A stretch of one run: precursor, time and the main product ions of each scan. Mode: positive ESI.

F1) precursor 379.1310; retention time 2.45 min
152.0396:14 196.1328:14 217.1028:100 217.1161:28 228.1744:12 229.0754:14 270.1215:16 297.1116:13 326.1155:17 361.1322:13

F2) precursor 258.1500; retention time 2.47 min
96.0814:16 100.0772:12 111.0468:9 114.0925:100 115.0967:5 206.1155:5

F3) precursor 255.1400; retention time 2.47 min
81.0475:20 95.0608:50 95.0688:7 109.0775:57 111.0554:6 125.0719:16 137.0724:100 155.0823:67 173.0922:62 174.1016:7

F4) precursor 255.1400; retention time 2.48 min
81.0463:21 95.0604:39 95.0677:9 109.0767:50 125.0709:12 137.0717:100 138.0756:8 155.0821:55 173.0930:68 174.0997:7

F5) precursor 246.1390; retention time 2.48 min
83.0843:4 85.0329:5 86.0639:4 99.0441:58 112.1130:6 128.0711:21 129.0774:5 146.0826:23 228.1603:100 229.1632:13

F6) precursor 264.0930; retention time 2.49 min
133.0932:85 136.0365:42 138.0608:87 139.0609:67 164.0362:63 167.1223:57 182.0434:100 189.0682:44 204.1393:44 246.1801:81

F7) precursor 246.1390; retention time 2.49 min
85.0274:8 99.0457:50 112.1135:8 114.0918:6 115.0960:5 128.0699:9 146.0825:23 178.1054:6 228.1600:100 229.1613:12

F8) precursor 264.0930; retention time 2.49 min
110.0979:23 133.0983:38 138.0565:73 163.1096:95 166.1238:32 167.1206:30 182.0455:85 246.1739:51 246.1879:100 247.1641:40

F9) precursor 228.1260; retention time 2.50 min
86.0620:14 93.0408:17 99.0434:100 99.0509:39 100.0594:16 112.1152:20 114.0914:36 128.0702:21 182.0744:29 193.1290:28

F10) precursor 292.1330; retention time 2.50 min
113.1250:48 133.0342:59 160.0378:60 202.0606:100 204.1351:48 208.8738:73 210.0822:95 216.1424:82 220.1763:71 263.1327:49

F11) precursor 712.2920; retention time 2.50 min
178.1181:4 244.1471:8 244.1588:15 245.1628:7 262.1667:26 563.3826:7 694.2888:20 694.3058:8 695.2873:6 712.3001:100

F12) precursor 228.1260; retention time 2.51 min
83.0489:59 99.0415:72 99.0483:85 111.0448:53 111.0528:50 114.0903:63 128.0740:100 129.0718:79 146.0827:51 210.1539:66

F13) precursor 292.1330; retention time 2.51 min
106.0735:44 129.0583:17 149.9764:17 160.0386:100 164.0679:23 190.0485:21 192.0777:27 216.1424:36 233.1286:17 261.0967:22

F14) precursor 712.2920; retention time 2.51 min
208.1357:14 226.1434:33 228.1597:9 244.1568:55 262.1643:28 550.2524:14 550.2666:16 569.2187:11 694.2997:100 695.2989:33

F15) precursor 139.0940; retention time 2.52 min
69.0767:34 80.9519:51 93.0698:34 95.0791:24 95.0855:76 95.0913:70 96.0741:33 108.0692:23 110.0997:100 113.1178:61

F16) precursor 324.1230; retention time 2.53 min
110.1072:7 112.1164:11 151.0418:9 164.0803:7 167.0719:19 167.0812:61 168.0698:10 179.0748:39 179.0832:100 220.1011:8

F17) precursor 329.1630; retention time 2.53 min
70.0613:17 70.0670:38 112.0869:25 112.1111:50 114.0938:100 153.0591:24 155.0948:69 206.1225:27 209.1631:22 229.1190:24

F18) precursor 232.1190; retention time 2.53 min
86.0595:27 88.0808:16 99.0079:100 114.0526:13 118.0677:25 123.0976:14 132.0682:14 160.1059:14 171.0956:13 204.1195:15

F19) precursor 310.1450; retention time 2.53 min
149.0271:11 152.0723:12 239.1719:12 280.1548:25 280.1651:100 281.1448:26 281.1584:20 281.1767:21 293.1466:32 293.1635:15

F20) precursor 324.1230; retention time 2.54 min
107.0898:25 138.0601:22 156.0827:22 161.0694:18 167.0754:38 167.0870:55 179.0806:100 180.0843:25 196.1091:52 265.1181:24

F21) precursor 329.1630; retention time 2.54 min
70.0696:11 100.1136:36 112.1135:31 114.0918:100 128.0711:12 174.0941:10 178.0831:9 206.1175:13 247.1361:11 273.2061:11

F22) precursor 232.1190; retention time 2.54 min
71.0123:26 86.0554:10 86.0609:10 99.0086:100 107.0570:9 109.0776:14 154.0699:12 174.1332:12 203.0811:12 214.1472:12

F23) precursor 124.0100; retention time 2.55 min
77.0375:5 78.0352:93 79.0394:9 80.0509:100 106.0733:4 122.0250:8

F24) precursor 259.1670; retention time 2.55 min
100.1132:14 101.0599:11 111.0471:12 114.0918:43 114.1278:100 114.1361:19 145.0654:8 178.0704:7 178.1271:7 188.1075:23

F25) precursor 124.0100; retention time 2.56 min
51.0251:5 78.0353:100 79.0452:6 80.0498:73 81.0524:4 96.0446:9 106.0733:5 109.0809:6

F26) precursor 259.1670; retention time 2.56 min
96.0837:10 100.1163:20 107.0861:9 111.0422:14 114.0912:58 114.1265:100 114.1346:35 182.1545:10 188.1052:45 188.1168:12

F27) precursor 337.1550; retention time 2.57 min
149.0268:12 152.1064:19 203.0565:9 267.1273:10 278.1645:13 280.1638:100 281.1673:34 281.1841:12 292.1548:30 292.1711:48

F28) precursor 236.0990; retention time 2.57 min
83.0843:8 91.0597:9 95.0609:15 109.0740:9 120.0814:19 123.0648:17 154.0487:100 163.1185:11 176.1119:10 201.1009:12

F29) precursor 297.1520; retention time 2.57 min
105.0358:16 107.0588:14 112.1166:14 127.1334:16 148.1161:14 225.1567:14 225.1649:18 226.1428:100 226.1520:42 238.1468:14

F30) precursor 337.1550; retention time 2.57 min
100.1178:9 181.0933:9 265.1565:15 278.1907:9 279.1576:11 280.1638:100 280.1759:21 281.1680:9 292.1660:67 293.1701:9

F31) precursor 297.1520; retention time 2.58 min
105.0345:24 112.0945:10 112.1116:23 124.0763:11 136.0776:14 138.0817:8 153.0797:12 225.1597:9 226.1440:100 226.1556:31

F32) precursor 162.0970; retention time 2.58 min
78.0390:10 80.0484:100 80.0547:70 81.0528:18 91.0583:14 107.0816:9 116.0495:8 120.0774:9 146.0883:11 146.1031:28

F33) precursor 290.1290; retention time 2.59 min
96.0438:25 96.0487:14 111.0409:16 111.0471:45 128.0718:19 172.0606:46 190.0690:20 254.1390:32 254.1480:14 272.1531:100

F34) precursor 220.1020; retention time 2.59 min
93.0582:10 138.0550:100 138.0657:19 139.0596:10 145.0824:9 145.0902:10 146.1039:11 159.1014:23 159.1121:22 174.1275:58

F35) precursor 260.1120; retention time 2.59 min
112.1168:12 114.0529:11 114.0608:11 114.0939:12 115.1018:6 132.0607:6 145.0641:8 160.0667:9 188.1084:100 215.1484:6

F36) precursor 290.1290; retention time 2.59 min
96.0429:31 107.0532:19 111.0436:62 128.0702:79 145.0860:19 172.0600:97 172.0714:18 190.0696:76 254.1411:67 272.1499:100

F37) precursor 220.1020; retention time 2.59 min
93.0604:9 120.0445:19 121.0900:12 138.0559:100 139.0635:13 145.0928:26 158.0958:7 159.1068:19 174.1286:37 174.1387:10

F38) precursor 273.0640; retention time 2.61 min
100.1181:10 112.1093:6 114.0925:9 128.1445:100 129.1466:7 145.1738:23 169.0576:7 182.1545:12 191.0893:4 215.0522:14

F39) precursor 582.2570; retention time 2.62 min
127.0434:21 159.0707:18 178.1228:64 178.1296:28 208.1377:16 226.1502:57 244.1562:21 564.2619:100 565.2599:21 565.2832:27

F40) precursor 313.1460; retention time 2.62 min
122.0655:4 133.9917:4 134.1105:4 141.0640:4 189.0541:6 223.1497:6 231.0990:100 232.1112:6

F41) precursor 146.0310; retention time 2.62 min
77.0373:28 77.0443:16 91.0550:88 92.0580:22 104.0524:22 117.0551:46 118.0669:100 128.0455:17 128.0529:20 130.0686:22

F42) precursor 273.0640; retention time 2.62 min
111.0457:12 112.1097:11 112.1149:7 114.0549:8 114.0909:13 128.1420:100 128.1496:58 145.1708:17 182.1615:12 215.0565:13

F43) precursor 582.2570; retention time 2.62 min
127.0382:11 159.0651:28 178.1233:33 226.1439:39 228.1566:15 244.1542:33 402.2183:14 564.2640:100 565.2577:23 565.2848:23

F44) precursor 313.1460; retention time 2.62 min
112.1109:6 123.0994:9 140.0571:8 151.1206:6 178.0929:10 213.0916:6 223.1396:6 223.1473:7 231.0994:100 232.1116:6

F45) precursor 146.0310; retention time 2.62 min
77.0433:28 91.0562:100 104.0530:45 117.0592:73 118.0675:87 128.0453:14 128.0553:67 130.0616:26 130.0683:17 131.0773:16

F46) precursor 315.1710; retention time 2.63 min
96.0793:9 98.0996:7 100.0837:8 111.0497:14 112.1122:12 114.0918:100 114.0998:17 126.0990:10 128.0712:23 155.0639:10

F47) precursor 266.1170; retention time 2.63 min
69.0461:36 95.0582:36 113.1256:28 137.0721:49 139.0547:35 166.0666:34 167.0421:32 167.0536:100 204.0997:30 219.1584:35

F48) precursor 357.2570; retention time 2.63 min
97.0291:24 100.1084:37 100.1150:55 114.0920:100 209.1654:44 213.1957:82 226.1926:20 227.1753:29 230.2253:26 322.2453:47

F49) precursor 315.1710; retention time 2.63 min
70.0714:5 96.0842:18 100.0739:6 112.1099:18 112.1162:10 114.0916:100 128.0686:10 178.1269:10 206.1180:7 224.1269:10

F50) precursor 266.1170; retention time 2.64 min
83.0884:73 95.0614:100 112.1117:87 122.0654:51 160.0805:45 175.0955:50 181.1372:57 181.1465:67 184.0689:70 220.1354:58

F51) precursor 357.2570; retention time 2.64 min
100.1126:78 114.0921:100 210.1494:19 213.1936:26 213.2030:19 227.1768:29 244.2102:29 308.0427:20 323.2485:23 340.2627:51

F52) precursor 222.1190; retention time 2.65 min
69.0480:5 121.0928:9 123.0571:8 146.0939:6 160.1134:22 162.1291:100 163.1343:12 164.1060:18 164.1134:7

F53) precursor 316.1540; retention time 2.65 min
96.0801:17 100.1124:17 114.0930:100 115.0966:22 135.0877:23 142.1227:17 158.1056:18 173.0872:26 194.1293:18 263.2124:21

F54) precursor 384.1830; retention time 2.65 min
81.0316:5 95.0684:5 112.1141:6 218.1253:5 220.1517:8 263.1812:5 278.2027:12 280.1653:6 292.1672:100 352.2262:6

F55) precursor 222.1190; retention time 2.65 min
120.0849:4 121.0891:20 122.0970:6 146.0962:6 147.1020:5 160.1129:27 162.1282:100 163.1354:10 164.1090:29 204.1419:11

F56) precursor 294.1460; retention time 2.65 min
119.0066:15 121.0289:25 152.0468:14 166.0546:23 177.0245:15 213.0845:30 222.1435:32 222.1545:100 222.1639:34 248.1357:19

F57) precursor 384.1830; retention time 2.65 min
199.1166:12 207.1505:15 212.1126:12 212.1669:14 227.1615:11 241.1542:15 292.1625:100 293.1674:34 293.1803:12 384.1854:26

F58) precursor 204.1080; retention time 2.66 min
121.0921:13 122.0604:8 134.0963:10 145.0869:17 146.0980:19 147.1034:23 160.1135:91 162.1292:100 163.1317:9 190.0734:18

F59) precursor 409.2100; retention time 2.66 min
280.1668:100 281.1627:15 291.0563:12 292.1634:28 292.1738:18 307.1582:13 337.1817:38 349.1942:33 350.2049:17 391.1538:12

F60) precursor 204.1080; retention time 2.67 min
121.0883:27 133.0761:32 145.0836:14 146.1019:14 160.1107:60 161.1174:13 162.0836:23 162.1281:100 163.1319:21 190.0676:13

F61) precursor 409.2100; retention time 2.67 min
242.1251:13 279.1285:15 280.1638:100 292.1613:40 292.1801:14 337.1829:46 337.1967:13 351.0004:15 364.1980:41 409.2075:45

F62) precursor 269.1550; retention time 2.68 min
95.0623:7 98.0621:6 112.1131:7 169.1015:7 187.1072:100 187.1180:25 188.1105:9 210.0894:9 210.1030:5 224.1178:7

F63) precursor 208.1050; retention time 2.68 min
81.0457:13 84.9602:86 107.0762:30 121.0884:22 127.0509:100 134.0976:18 148.1087:17 151.1267:15 162.1242:23 162.1327:16

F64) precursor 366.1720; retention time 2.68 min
112.1138:25 221.1538:24 259.1537:23 263.1420:49 280.1646:95 281.1436:49 292.1645:100 320.1739:31 337.1927:55 348.2020:28

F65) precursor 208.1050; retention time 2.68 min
81.0423:19 84.9597:100 84.9659:72 107.0744:28 120.0831:26 121.0912:37 127.0480:85 127.0550:57 134.0964:47 162.1284:32

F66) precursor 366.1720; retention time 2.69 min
198.0182:25 224.1699:25 263.1446:22 280.1595:52 280.1704:100 292.1668:36 294.1729:25 337.1801:47 348.1888:36 348.2690:23

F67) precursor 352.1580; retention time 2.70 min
100.1155:72 195.1010:35 195.1134:39 212.1183:32 263.1465:50 280.1670:58 281.1486:100 293.1516:99 307.1353:37 334.1994:27

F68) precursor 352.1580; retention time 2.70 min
89.0643:13 100.1091:26 100.1177:50 112.1130:27 135.0909:19 280.1662:55 281.1484:100 281.1689:18 293.1452:29 293.1623:29

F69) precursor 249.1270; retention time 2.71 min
91.0614:65 121.0742:65 125.1113:45 143.9990:59 149.0819:51 150.0577:97 150.0649:69 163.1289:45 167.0754:47 167.0866:100

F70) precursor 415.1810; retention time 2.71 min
114.0909:5 189.1154:5 193.1337:37 194.1404:4 235.1443:28 253.1567:100 254.1522:5 254.1635:5 355.1914:11

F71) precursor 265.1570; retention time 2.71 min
69.0473:45 112.1128:45 134.0604:40 137.1340:42 167.1169:100 167.1249:34 183.1134:44 184.0753:44 220.1056:32 220.1348:35

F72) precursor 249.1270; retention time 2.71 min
117.0274:82 121.0723:90 123.0565:58 147.0488:58 150.0536:63 167.0830:93 168.0729:86 213.1398:62 232.1330:70 249.1243:100

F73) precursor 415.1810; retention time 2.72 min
153.0662:5 193.1332:20 193.1424:12 194.1368:4 235.1481:19 253.1570:100 254.1558:7 254.1660:6

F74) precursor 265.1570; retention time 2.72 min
69.0460:25 81.0685:14 107.0482:13 137.1298:21 145.0745:21 167.1162:100 167.1263:54 182.9622:16 183.1122:15 265.1535:25

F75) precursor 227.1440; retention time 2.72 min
69.0684:6 69.0743:5 77.0414:5 79.0546:15 82.0659:10 96.0813:100 110.0614:6 111.0444:9 113.1084:21 114.0921:99

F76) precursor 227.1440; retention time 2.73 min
69.0707:13 77.0402:5 79.0554:16 82.0666:15 83.0510:7 96.0813:100 110.0633:9 111.0457:10 113.1080:19 114.0921:94

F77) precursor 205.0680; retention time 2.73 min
108.0840:46 118.0698:24 124.0742:17 134.0842:32 145.0820:17 146.1011:21 147.1104:26 161.0786:17 162.0780:16 190.0744:100

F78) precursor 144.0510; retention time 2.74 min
77.0416:65 91.0563:42 102.0491:25 115.0530:99 115.0591:95 117.0584:57 117.0718:23 127.0558:100 127.0648:33 128.0506:38

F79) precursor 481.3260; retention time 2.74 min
238.1466:19 241.1540:34 241.1727:18 351.2280:50 379.2774:10 380.2550:67 381.2529:15 381.2689:10 409.2824:100 410.2851:36

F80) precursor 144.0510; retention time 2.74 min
77.0373:19 91.0545:21 102.0522:30 115.0542:100 116.0592:28 117.0733:14 118.0667:23 127.0554:63 128.0471:16 128.0551:34

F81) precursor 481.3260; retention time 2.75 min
238.1469:14 241.1593:64 351.2220:22 351.2373:23 379.2739:9 380.2575:62 409.2842:100 410.2764:33 452.3239:28 453.3322:13

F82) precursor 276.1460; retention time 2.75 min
81.0349:8 108.0451:100 129.0574:7 140.0701:38 222.1441:9 222.1531:19 222.1641:6 240.1615:48 240.1768:8 258.1692:24

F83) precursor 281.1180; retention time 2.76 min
104.1100:39 110.0981:50 149.0228:55 149.0318:39 151.1305:41 153.0982:100 153.1109:95 160.0615:55 199.0712:75 240.0953:45

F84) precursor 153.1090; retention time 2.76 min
67.0569:64 82.0656:15 91.0600:15 93.0731:27 95.0858:63 96.0888:17 112.1126:100 124.1078:10 124.1133:17 126.0361:11

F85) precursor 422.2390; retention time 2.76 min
351.1871:4 393.2472:100 394.2368:7 394.2546:19 405.2083:5 405.2481:42 406.2505:9

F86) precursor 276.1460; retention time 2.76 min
81.0370:8 97.0268:8 108.0448:100 112.1133:13 129.0544:7 140.0701:21 158.0823:6 222.1515:18 240.1616:53 258.1723:19

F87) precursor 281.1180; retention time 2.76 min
110.0875:98 111.0451:76 112.1118:93 137.1061:85 143.0839:57 146.0847:48 153.1001:100 165.0592:55 199.0741:88 200.0685:55

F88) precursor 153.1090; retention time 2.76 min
65.0396:8 67.0538:33 77.0380:10 77.0425:8 93.0720:34 95.0856:100 96.0919:19 112.1136:76 113.1217:14 124.1111:12

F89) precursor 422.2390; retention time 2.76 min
261.1356:5 363.2064:6 377.2156:5 393.2135:8 393.2496:100 394.2501:17 394.2711:10 398.1685:5 405.2531:60 406.2429:7

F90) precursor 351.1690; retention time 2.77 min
263.1406:4 280.1656:62 281.1487:6 281.1634:12 292.1653:100 293.1649:8

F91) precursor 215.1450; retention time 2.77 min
83.0872:35 84.0497:21 85.0308:14 111.0470:60 112.1137:100 116.0715:75 117.0778:14 129.0558:28 159.0795:13 198.1563:18

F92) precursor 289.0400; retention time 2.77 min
104.1087:19 112.1152:17 145.1051:24 160.9727:16 160.9963:15 208.1111:16 231.0845:49 249.1586:100 249.1680:86 254.1770:18

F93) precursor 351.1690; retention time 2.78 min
100.1137:7 263.1323:5 263.1426:9 280.1674:60 281.1489:11 281.1655:8 292.1654:100 293.1637:7

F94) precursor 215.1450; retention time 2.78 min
71.0147:28 81.0701:15 83.0873:20 87.0449:26 99.0087:16 111.0433:23 112.1121:100 116.0707:54 129.0525:15 198.1519:44

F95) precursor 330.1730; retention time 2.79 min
110.0602:18 111.0446:17 114.0895:100 114.0963:72 126.0908:20 128.0719:18 168.1052:25 182.0862:44 186.1139:49 186.1277:13

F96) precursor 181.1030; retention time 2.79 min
81.0447:100 81.0522:42 92.0154:10 100.0801:14 110.0645:15 127.0554:22 136.0856:13 152.0615:12 153.0719:18 154.0875:17

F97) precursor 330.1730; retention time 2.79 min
90.0569:17 110.0651:21 111.0531:21 114.0914:100 114.0986:24 168.0987:23 168.1112:19 182.0836:27 186.1104:49 186.1198:58

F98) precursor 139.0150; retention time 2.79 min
65.0407:24 66.0483:13 77.0410:10 78.0456:7 79.0357:10 93.0374:46 93.0522:16 94.0402:11 98.9918:13 121.0278:100

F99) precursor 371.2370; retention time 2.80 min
112.1125:6 114.0929:100 128.0719:14 178.1293:6 210.1494:4 217.1028:5 227.1702:14 227.1810:21

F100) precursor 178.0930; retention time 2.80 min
81.0476:8 89.0393:20 96.0456:100 96.0514:24 108.0818:9 120.0835:14 124.0701:8 133.0321:27 136.1128:10 152.0638:18

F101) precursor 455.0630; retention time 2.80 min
110.9750:11 115.0113:8 137.0810:5 154.9655:14 187.0295:19 187.0376:15 191.0656:6 213.0085:100 231.0176:35 289.0628:34

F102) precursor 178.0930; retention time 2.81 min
79.0522:6 83.0904:7 91.0548:15 95.0675:8 96.0461:100 97.0493:6 115.0591:11 117.0613:6 120.0834:5 164.0674:6

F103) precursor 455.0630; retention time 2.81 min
114.0903:5 133.0197:6 154.9693:14 187.0284:31 213.0073:100 214.0150:7 231.0165:30 231.0286:28 289.0604:44 331.7713:6

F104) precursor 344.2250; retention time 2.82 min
100.0734:76 100.0801:64 100.1122:100 100.1195:19 111.0446:17 114.0890:21 114.0960:35 209.1649:57 213.2063:24 227.1771:30

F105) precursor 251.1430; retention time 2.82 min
109.0775:32 123.0892:24 123.0959:29 133.0754:21 138.0782:38 138.0858:29 139.0851:33 139.0936:29 151.0818:25 169.0974:100

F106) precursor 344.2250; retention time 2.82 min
100.0765:93 100.0849:30 100.1130:100 114.0988:22 199.1808:23 200.1332:27 209.1665:51 214.1467:24 227.1737:35 326.2463:32

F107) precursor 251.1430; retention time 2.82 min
95.0625:9 109.0755:14 123.0968:18 133.0816:11 138.0794:43 138.0858:14 139.0853:18 139.0933:11 151.0876:12 169.0981:100

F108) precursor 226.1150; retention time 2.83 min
79.9899:19 93.9881:56 108.0823:19 112.1171:23 114.0918:24 126.0526:19 126.0607:26 127.0542:20 144.0662:100 181.0642:17

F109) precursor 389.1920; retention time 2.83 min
105.0750:14 112.1140:100 113.1147:10 128.0780:11 146.0623:13 214.1028:26 260.1073:44 261.0874:19 278.1292:11 318.1817:9

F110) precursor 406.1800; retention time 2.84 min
100.0439:11 115.0364:13 130.0912:23 132.0684:17 157.0524:12 203.0789:14 214.1482:100 232.1624:11 232.1730:14 388.2002:64

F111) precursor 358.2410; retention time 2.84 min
100.1137:100 112.1129:29 114.0915:84 114.0982:36 209.1639:24 213.1994:61 228.1595:27 315.2079:26 322.2553:30 340.0405:25

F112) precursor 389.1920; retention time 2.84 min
112.1125:100 146.0597:17 192.1090:25 214.0993:51 215.0907:20 232.1094:17 260.1080:64 261.0923:68 278.1161:24 318.1942:18

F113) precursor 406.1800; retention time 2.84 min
97.0296:25 115.0389:16 132.0690:25 157.0503:20 214.1427:100 214.1546:52 232.1478:12 232.1589:11 293.1657:17 388.1937:44

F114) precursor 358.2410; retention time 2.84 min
100.0756:21 100.0851:19 100.1132:69 100.1204:30 114.0933:100 209.1676:26 213.1961:38 214.1427:21 228.1648:21 340.2693:20

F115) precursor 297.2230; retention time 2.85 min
83.0852:6 100.1134:22 112.1128:100 116.0708:7 186.1530:7 198.1516:29 225.1681:4 226.1452:63

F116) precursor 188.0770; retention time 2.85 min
83.0629:19 107.0485:30 115.0527:29 127.0534:22 131.0502:42 132.0845:17 133.0626:21 145.0649:100 146.0611:16 160.0774:28

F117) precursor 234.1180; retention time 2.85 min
99.0091:29 106.0672:25 134.0604:18 136.0825:11 152.0704:100 152.0828:29 153.0764:37 162.1294:12 216.1403:11 219.0708:11

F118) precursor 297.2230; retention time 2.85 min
83.0860:4 100.1133:19 112.1131:100 116.0694:4 186.1554:4 198.1484:13 198.1561:7 226.1442:67

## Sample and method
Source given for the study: cover crops
Preparation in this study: Root exudates analyzed by UPLC coupled to Xevo G2-XS Q-TOF mass spectrometer in fast DDA mode.
This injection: material: root exudate
Project: CoverCrop RootExudates LCMS/MS DDA
MassIVE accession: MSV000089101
